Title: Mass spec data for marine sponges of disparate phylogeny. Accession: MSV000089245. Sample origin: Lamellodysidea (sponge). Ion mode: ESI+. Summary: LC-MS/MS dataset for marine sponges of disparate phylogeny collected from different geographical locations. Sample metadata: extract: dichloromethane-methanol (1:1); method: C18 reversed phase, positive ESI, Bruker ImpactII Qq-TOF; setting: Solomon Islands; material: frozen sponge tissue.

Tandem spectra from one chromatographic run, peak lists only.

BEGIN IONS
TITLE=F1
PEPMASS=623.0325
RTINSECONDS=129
623.031 100
540.006 77
393.969 32
477.989 29
475.992 27
558.016 27
455.986 21
331.952 18
413.976 16
415.973 15
END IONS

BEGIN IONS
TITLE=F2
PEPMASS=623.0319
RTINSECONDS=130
623.032 100
540.007 73
477.989 37
393.970 29
558.017 28
475.994 23
455.988 22
413.977 19
331.953 15
415.973 14
END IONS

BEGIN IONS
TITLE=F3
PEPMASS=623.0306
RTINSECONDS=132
623.033 100
540.006 88
477.990 41
558.017 33
475.994 30
393.969 30
455.986 28
331.953 22
415.972 17
413.977 17
END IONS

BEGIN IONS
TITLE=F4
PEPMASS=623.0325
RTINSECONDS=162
540.006 100
623.032 91
477.989 45
393.970 42
475.993 39
558.017 36
455.987 28
331.954 25
413.976 23
415.972 17
END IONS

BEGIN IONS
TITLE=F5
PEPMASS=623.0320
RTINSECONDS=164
623.032 100
540.005 74
393.970 31
477.990 29
558.016 28
475.993 27
455.988 22
413.976 21
331.952 16
415.972 14
END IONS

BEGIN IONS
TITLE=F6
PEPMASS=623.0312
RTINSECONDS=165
623.032 100
540.005 93
477.989 43
558.017 33
475.993 33
393.970 30
413.975 23
415.972 22
455.988 19
331.953 17
END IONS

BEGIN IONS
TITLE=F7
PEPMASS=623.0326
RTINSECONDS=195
623.033 100
540.007 82
477.989 40
558.016 39
393.970 36
475.993 27
455.986 23
331.954 22
413.975 22
415.973 14
END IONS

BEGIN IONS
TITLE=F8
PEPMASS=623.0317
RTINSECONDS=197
623.032 100
540.006 76
477.989 40
393.970 31
558.018 26
475.993 25
455.988 19
415.971 17
413.977 16
331.954 15
END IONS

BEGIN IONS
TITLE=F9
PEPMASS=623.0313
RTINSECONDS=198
623.032 100
540.005 92
477.989 44
475.993 34
558.017 32
393.970 31
455.987 27
331.953 24
413.977 22
415.972 21
END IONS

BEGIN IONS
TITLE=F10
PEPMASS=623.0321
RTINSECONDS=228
623.032 100
540.006 73
477.990 35
558.016 28
393.971 28
475.993 21
413.976 21
455.987 20
415.971 19
331.953 18
END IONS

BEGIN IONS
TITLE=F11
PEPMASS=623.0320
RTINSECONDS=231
623.031 100
540.006 80
477.989 31
393.971 31
558.017 30
475.992 24
455.988 18
415.972 17
331.954 17
413.976 16
END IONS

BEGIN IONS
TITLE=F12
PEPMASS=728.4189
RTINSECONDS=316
284.124 100
728.419 97
502.251 39
155.081 34
397.209 28
369.213 16
285.126 16
256.129 12
503.253 10
300.155 10
END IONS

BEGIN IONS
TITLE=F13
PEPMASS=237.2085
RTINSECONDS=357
237.208 100
136.112 11
117.070 5
91.055 5
END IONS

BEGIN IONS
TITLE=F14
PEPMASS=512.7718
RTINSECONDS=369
512.772 100
70.066 25
169.133 21
187.144 9
446.745 9
503.767 8
504.265 8
86.097 8
455.259 6
158.084 6
END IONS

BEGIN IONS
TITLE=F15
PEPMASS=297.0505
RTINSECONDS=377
297.051 100
86.097 8
END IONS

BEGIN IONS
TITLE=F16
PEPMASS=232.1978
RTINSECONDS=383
232.198 100
223.193 43
209.195 16
96.081 8
194.191 7
208.205 7
210.185 6
195.180 6
230.199 5
224.199 3
END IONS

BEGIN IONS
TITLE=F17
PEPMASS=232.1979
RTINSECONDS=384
232.198 100
223.192 43
209.195 18
208.206 6
96.081 6
194.190 6
210.185 6
195.180 4
206.189 3
196.169 3
END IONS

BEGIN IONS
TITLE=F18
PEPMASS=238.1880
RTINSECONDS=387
194.190 100
231.190 75
222.185 70
208.187 43
96.081 12
230.200 12
195.193 9
206.190 6
166.158 5
238.187 5
END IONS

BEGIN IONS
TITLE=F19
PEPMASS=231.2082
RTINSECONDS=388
231.208 100
223.193 13
209.196 6
96.081 5
224.200 3
210.184 2
END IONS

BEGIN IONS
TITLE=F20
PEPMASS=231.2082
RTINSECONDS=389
231.208 100
223.192 9
96.081 6
209.195 5
224.200 4
92.050 4
END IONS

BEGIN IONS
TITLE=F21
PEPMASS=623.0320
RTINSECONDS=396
623.032 100
540.008 69
477.989 33
558.019 28
393.970 26
475.994 25
455.988 21
331.952 18
351.959 15
413.977 13
END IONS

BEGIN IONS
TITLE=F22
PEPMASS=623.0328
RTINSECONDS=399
623.033 100
540.006 95
477.989 42
393.971 31
558.018 29
475.995 25
413.977 23
455.987 21
415.972 18
351.959 16
END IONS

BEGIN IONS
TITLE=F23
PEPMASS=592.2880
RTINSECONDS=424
359.182 100
360.185 23
592.287 20
70.066 16
280.200 9
342.157 8
379.310 7
341.171 6
452.192 6
522.245 5
END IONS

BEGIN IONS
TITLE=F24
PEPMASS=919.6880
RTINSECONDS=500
451.341 100
433.331 41
452.345 31
415.321 19
403.321 16
434.335 13
397.310 10
421.332 9
389.304 9
385.310 8
END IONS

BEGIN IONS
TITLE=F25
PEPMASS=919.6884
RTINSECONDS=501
451.341 100
433.331 45
452.345 32
415.320 16
403.321 15
434.335 12
397.310 10
421.330 10
385.310 9
389.304 7
END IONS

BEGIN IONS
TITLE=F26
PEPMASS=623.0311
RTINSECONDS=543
623.033 100
540.008 83
477.991 36
393.972 32
475.992 31
455.989 27
558.019 27
331.955 19
413.979 19
415.972 18
END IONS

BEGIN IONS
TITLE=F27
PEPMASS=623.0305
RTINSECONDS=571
623.032 100
540.007 75
477.992 30
393.971 26
455.986 25
475.992 22
413.977 19
558.018 18
415.972 17
END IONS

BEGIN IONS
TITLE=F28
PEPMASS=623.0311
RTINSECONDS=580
623.033 100
540.005 83
477.991 35
393.971 34
475.993 31
558.016 26
331.952 23
455.989 20
413.978 16
END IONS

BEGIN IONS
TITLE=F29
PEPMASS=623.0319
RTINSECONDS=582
623.033 100
540.007 85
477.988 40
393.971 32
558.017 26
475.994 25
455.987 25
331.953 23
415.971 18
413.976 17
END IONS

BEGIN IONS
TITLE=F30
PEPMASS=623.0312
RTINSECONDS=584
623.032 100
540.007 83
477.990 43
558.015 34
475.995 29
393.971 28
455.987 25
331.953 24
413.977 20
415.974 18
END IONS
